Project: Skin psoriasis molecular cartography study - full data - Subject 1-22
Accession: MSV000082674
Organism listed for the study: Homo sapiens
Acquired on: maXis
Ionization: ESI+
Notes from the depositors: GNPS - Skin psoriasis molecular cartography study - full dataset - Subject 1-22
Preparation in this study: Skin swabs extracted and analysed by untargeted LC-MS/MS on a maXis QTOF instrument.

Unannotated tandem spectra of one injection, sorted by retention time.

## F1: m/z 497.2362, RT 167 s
127.071 (117) / 137.059 (596) / 145.050 (125) / 151.035 (157) / 171.082 (128) / 177.014 (117) / 190.072 (106) / 192.095 (129) / 205.131 (104) / 211.076 (213) / 225.107 (219) / 227.073 (182) / 239.092 (797) / 240.086 (124) / 251.127 (138) / 267.155 (334) / 271.097 (370) / 279.120 (456) / 281.095 (116) / 281.139 (475) / 282.141 (125) / 283.148 (329) / 453.211 (111) / 479.197 (103) / 481.207 (117) / 482.253 (161) / 495.236 (319) / 497.237 (9999)

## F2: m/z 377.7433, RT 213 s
89.059 (2741) / 99.042 (3353) / 125.094 (8104) / 133.084 (2583) / 133.103 (3669) / 137.060 (3864) / 141.109 (2505) / 147.104 (3490) / 153.088 (2800) / 162.063 (2800) / 165.125 (2583) / 175.098 (3490) / 183.102 (3154) / 185.079 (2525) / 185.122 (3234) / 208.105 (3490) / 213.115 (4634) / 221.093 (2977) / 231.145 (3135) / 245.151 (2663) / 263.123 (3096) / 323.218 (9999) / 331.157 (6923) / 341.198 (4300) / 341.229 (4535) / 343.213 (5067) / 345.185 (2525) / 361.219 (3609)

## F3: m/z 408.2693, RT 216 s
101.061 (3169) / 103.076 (8288) / 123.042 (4057) / 123.083 (3322) / 133.087 (3253) / 147.103 (2876) / 153.091 (4231) / 173.089 (2945) / 173.134 (3835) / 179.065 (3049) / 181.047 (9999) / 183.061 (3631) / 191.142 (4333) / 207.134 (2809) / 208.072 (4402) / 221.162 (3835) / 225.112 (2825) / 226.079 (3784) / 237.111 (4126) / 239.125 (3322) / 249.149 (5873) / 251.134 (3184) / 295.188 (2929) / 335.174 (2876) / 357.132 (4042) / 357.297 (2774) / 389.195 (6356) / 391.204 (2791)

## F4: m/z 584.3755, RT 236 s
103.076 (1096) / 133.088 (1294) / 147.099 (1680) / 151.075 (1359) / 153.056 (3235) / 161.064 (1027) / 184.073 (9999) / 191.132 (1027) / 247.093 (1042) / 271.096 (1705) / 295.098 (1438) / 297.113 (1219) / 325.105 (2224) / 335.181 (1316) / 339.116 (1032) / 357.135 (2363) / 359.144 (5112) / 360.151 (1422) / 389.172 (1208) / 533.315 (1406) / 551.340 (1273) / 552.317 (1128) / 575.869 (1449) / 578.338 (1016) / 581.369 (5356) / 582.305 (7392) / 582.363 (2390) / 584.378 (2197)

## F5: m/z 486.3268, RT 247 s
103.074 (1677) / 111.077 (621) / 127.075 (621) / 147.103 (1333) / 165.090 (1572) / 171.117 (504) / 175.112 (560) / 183.101 (621) / 207.136 (651) / 223.134 (603) / 227.129 (585) / 239.129 (550) / 249.149 (842) / 251.162 (534) / 261.110 (1877) / 267.159 (646) / 418.273 (504) / 431.273 (707) / 433.258 (822) / 435.275 (807) / 449.262 (633) / 451.243 (654) / 451.278 (1234) / 453.249 (868) / 453.293 (666) / 484.258 (825) / 484.306 (550) / 486.327 (9999)

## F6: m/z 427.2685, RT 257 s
99.043 (4457) / 123.081 (7162) / 125.092 (4336) / 133.101 (4182) / 139.081 (4320) / 147.116 (4596) / 167.106 (4889) / 177.089 (5026) / 179.101 (3925) / 189.125 (3993) / 211.096 (8332) / 211.131 (5458) / 219.141 (3872) / 223.133 (6198) / 267.123 (3856) / 277.134 (4905) / 295.188 (8316) / 359.256 (4837) / 373.202 (4389) / 375.242 (4614) / 377.272 (8452) / 393.223 (8814) / 393.261 (7194) / 395.275 (9999) / 407.237 (6371) / 409.252 (6989) / 411.271 (3977) / 425.253 (7834)

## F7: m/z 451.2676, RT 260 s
151.116 (249) / 155.069 (2029) / 165.093 (258) / 183.102 (313) / 217.103 (300) / 251.124 (462) / 261.133 (629) / 333.167 (260) / 335.181 (362) / 389.180 (591) / 414.226 (349) / 415.251 (313) / 431.240 (410) / 433.206 (6118) / 433.259 (1231) / 434.213 (944) / 435.214 (286) / 449.254 (3181) / 451.265 (9999)

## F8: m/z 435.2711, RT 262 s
114.099 (173) / 127.073 (203) / 139.076 (171) / 155.070 (293) / 155.107 (219) / 165.089 (215) / 167.069 (220) / 173.082 (304) / 181.049 (240) / 189.125 (195) / 207.065 (237) / 209.080 (189) / 209.116 (229) / 227.129 (171) / 235.097 (163) / 243.116 (179) / 251.124 (213) / 291.191 (347) / 293.141 (248) / 377.229 (490) / 378.231 (167) / 381.229 (201) / 399.240 (239) / 401.213 (443) / 417.261 (846) / 433.211 (1824) / 433.255 (1317) / 435.271 (9999)

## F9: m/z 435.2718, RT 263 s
107.082 (194) / 125.095 (197) / 137.096 (226) / 147.080 (237) / 155.069 (698) / 191.111 (180) / 208.073 (299) / 210.117 (208) / 225.077 (191) / 226.084 (236) / 227.130 (257) / 239.130 (184) / 245.138 (191) / 249.143 (210) / 251.165 (259) / 291.195 (254) / 333.209 (218) / 377.231 (417) / 398.220 (394) / 399.227 (193) / 401.214 (357) / 415.241 (188) / 417.257 (932) / 418.269 (480) / 419.276 (370) / 433.213 (1164) / 433.254 (1235) / 435.272 (9999)

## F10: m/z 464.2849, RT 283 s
105.069 (2820) / 125.095 (2716) / 127.076 (2455) / 165.091 (2124) / 175.110 (3002) / 183.100 (2488) / 185.114 (3790) / 203.124 (2054) / 227.129 (8780) / 241.144 (4428) / 245.139 (9427) / 246.143 (3105) / 249.109 (3950) / 251.127 (2637) / 259.153 (6312) / 297.140 (3002) / 305.129 (3423) / 363.208 (2693) / 409.215 (3356) / 411.237 (3436) / 427.231 (4176) / 427.268 (2351) / 429.191 (2705) / 429.250 (9999) / 445.289 (3378) / 447.265 (2146) / 461.252 (3641) / 462.263 (4533)

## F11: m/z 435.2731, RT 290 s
109.099 (240) / 125.096 (292) / 135.079 (233) / 153.091 (169) / 171.100 (193) / 189.113 (609) / 227.127 (3503) / 228.127 (276) / 229.144 (1242) / 230.146 (253) / 245.138 (1985) / 246.143 (410) / 335.183 (341) / 399.238 (4089) / 400.242 (893) / 417.257 (345) / 433.214 (249) / 433.258 (2463) / 435.272 (9999)

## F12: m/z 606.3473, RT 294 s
125.094 (2121) / 167.070 (2796) / 171.100 (2553) / 189.112 (5596) / 213.111 (4043) / 227.126 (9999) / 243.157 (2632) / 245.139 (7703) / 309.172 (2057) / 335.218 (2354) / 361.204 (1993) / 369.218 (2135) / 383.211 (2384) / 387.233 (4596) / 388.237 (2029) / 415.232 (7392) / 417.240 (2036) / 429.222 (2036) / 527.247 (1837) / 553.305 (5058) / 554.294 (2440) / 569.321 (2468) / 571.315 (8734) / 572.318 (3525) / 589.331 (2765) / 590.327 (2171) / 603.385 (5999) / 604.353 (6576)

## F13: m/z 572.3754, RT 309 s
111.079 (1326) / 125.096 (1517) / 143.106 (1741) / 153.093 (1203) / 157.085 (1496) / 175.096 (1667) / 189.111 (2265) / 199.097 (1800) / 213.113 (3586) / 227.129 (9999) / 245.139 (2217) / 369.189 (1402) / 383.206 (1378) / 387.204 (4921) / 399.237 (1346) / 401.218 (5009) / 415.233 (2688) / 519.325 (1584) / 521.274 (1077) / 535.324 (1528) / 539.283 (4997) / 555.356 (1622) / 557.297 (3203) / 558.301 (1115) / 569.286 (1577) / 569.318 (1637) / 570.318 (1510) / 572.378 (1164)

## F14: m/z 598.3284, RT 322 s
123.082 (545) / 125.096 (423) / 171.103 (276) / 175.131 (224) / 183.099 (381) / 189.112 (749) / 209.151 (210) / 211.095 (868) / 227.128 (1676) / 228.131 (333) / 377.228 (235) / 387.240 (527) / 388.239 (293) / 395.208 (272) / 397.220 (748) / 409.220 (3368) / 410.222 (747) / 411.224 (229) / 413.220 (1219) / 415.233 (309) / 437.214 (2168) / 438.218 (346) / 565.298 (369) / 583.310 (1486) / 584.308 (297) / 595.342 (1547) / 596.352 (1209) / 598.329 (9999)

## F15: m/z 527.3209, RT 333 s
95.087 (2595) / 99.043 (2451) / 125.094 (4248) / 133.101 (1474) / 149.096 (1703) / 167.108 (2273) / 189.118 (2418) / 215.125 (1597) / 227.126 (3735) / 245.142 (1575) / 339.219 (4421) / 353.232 (1518) / 355.221 (2295) / 369.224 (3903) / 385.222 (6445) / 386.223 (1564) / 399.240 (2390) / 489.357 (1608) / 491.304 (1664) / 491.328 (1731) / 492.300 (1597) / 493.347 (1748) / 507.330 (1618) / 509.302 (4155) / 510.312 (2741) / 511.329 (1965) / 525.323 (2077) / 527.318 (9999)

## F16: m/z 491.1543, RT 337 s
105.033 (1902) / 149.060 (2159) / 160.993 (422) / 215.022 (707) / 334.096 (9999) / 335.098 (1121) / 371.079 (1084) / 389.087 (573) / 475.104 (2096) / 476.111 (493) / 489.279 (527)

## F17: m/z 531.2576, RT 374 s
123.082 (157) / 125.096 (169) / 133.086 (453) / 163.076 (293) / 177.112 (295) / 213.109 (221) / 217.142 (272) / 227.130 (480) / 257.248 (187) / 262.185 (151) / 283.176 (361) / 343.217 (163) / 369.194 (241) / 371.247 (259) / 387.214 (211) / 411.307 (393) / 451.302 (363) / 451.365 (3506) / 452.367 (768) / 497.380 (265) / 511.363 (256) / 513.291 (238) / 515.317 (141) / 529.350 (418) / 531.255 (9999)

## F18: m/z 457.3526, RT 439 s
85.098 (334) / 95.085 (578) / 111.079 (416) / 123.115 (461) / 125.055 (284) / 133.088 (770) / 147.114 (297) / 151.097 (853) / 173.096 (431) / 189.135 (279) / 222.154 (287) / 237.151 (274) / 279.263 (312) / 299.194 (334) / 299.213 (366) / 317.211 (554) / 361.330 (4731) / 362.330 (763) / 383.319 (349) / 421.342 (329) / 437.359 (424) / 438.370 (324) / 439.322 (444) / 439.354 (685) / 440.359 (621) / 441.320 (511) / 455.349 (494) / 457.352 (9999)
